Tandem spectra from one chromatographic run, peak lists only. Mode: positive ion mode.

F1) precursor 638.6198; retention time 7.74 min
strong (>30%): 603.5219
medium (5-30%): 313.2728 314.2766 315.2813 338.2775 339.2838 340.2915 341.2947 364.2919 365.2975 620.5981 621.3092 621.5325
weak (<5%): 264.2708 290.2542 337.2726 363.2942 602.5210

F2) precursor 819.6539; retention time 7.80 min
strong (>30%): 184.0727 636.6296 760.6174 761.5916
medium (5-30%): 640.6189 790.1155 802.6826
weak (<5%): 630.6324 634.5897 817.0614

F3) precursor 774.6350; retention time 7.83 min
strong (>30%): 774.6296
medium (5-30%): 184.0720 633.5789
weak (<5%): 385.2753

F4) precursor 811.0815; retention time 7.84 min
strong (>30%): 630.6155 792.6693
medium (5-30%): 264.2667 612.6042 648.6286 751.5824 793.6750
weak (<5%): 184.0721 282.2774 600.6010 614.6224 627.5848 631.6217

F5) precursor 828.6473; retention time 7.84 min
strong (>30%): 197.0793 645.4825 769.4766 793.6047 810.6732
medium (5-30%): 184.0723 613.6171 623.5005 630.6140 631.6230 648.6259 666.6400 768.5263 785.5433 811.5101 811.6360 811.6798
weak (<5%): 237.1109

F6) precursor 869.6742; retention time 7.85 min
strong (>30%): 301.1398 591.4944
medium (5-30%): 793.6725 809.6497
weak (<5%): 631.6212 811.6013

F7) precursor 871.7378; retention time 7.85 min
strong (>30%): 813.6823
medium (5-30%): 184.0744 301.1392 302.1450 591.4947 592.4966 593.5022 812.5625
weak (<5%): 303.1475 686.6154

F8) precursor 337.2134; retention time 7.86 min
strong (>30%): 59.0629 337.2119
weak (<5%): 279.0840 320.2006

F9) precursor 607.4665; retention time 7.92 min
strong (>30%): 495.2642 607.4665
medium (5-30%): 439.2003 551.3250
weak (<5%): 219.2045 279.1222 327.0804 379.3150 383.1484 439.2295 487.5174 551.3652 575.5375 575.5598 589.4886 589.5200 589.5554 589.5857

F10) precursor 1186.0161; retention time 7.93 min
strong (>30%): 591.4946 617.5111 1186.0183

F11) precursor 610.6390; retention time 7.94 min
strong (>30%): 313.2709 326.3028 354.3311 575.5005
medium (5-30%): 59.0632 311.2648 311.2925 337.2776 339.2896 344.3137 543.5076 561.5136 575.5544 575.5817 577.5126 578.5309 593.5225 593.5516

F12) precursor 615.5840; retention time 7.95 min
strong (>30%): 580.5284
medium (5-30%): 313.2732 314.2772 315.2802 316.2829 339.2883 340.2921 341.2949 342.2993 578.5229 579.5263 598.5394

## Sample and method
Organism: Mus musculus
Sample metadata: genotype: wild type; method: positive mode; material: tibialis anterior skeletal muscle
Study: Metabolomics Workbench ST000753 - GNPS - Comparison of the metabolome and lipidome of wild type and mdx/mTR mice
Accession: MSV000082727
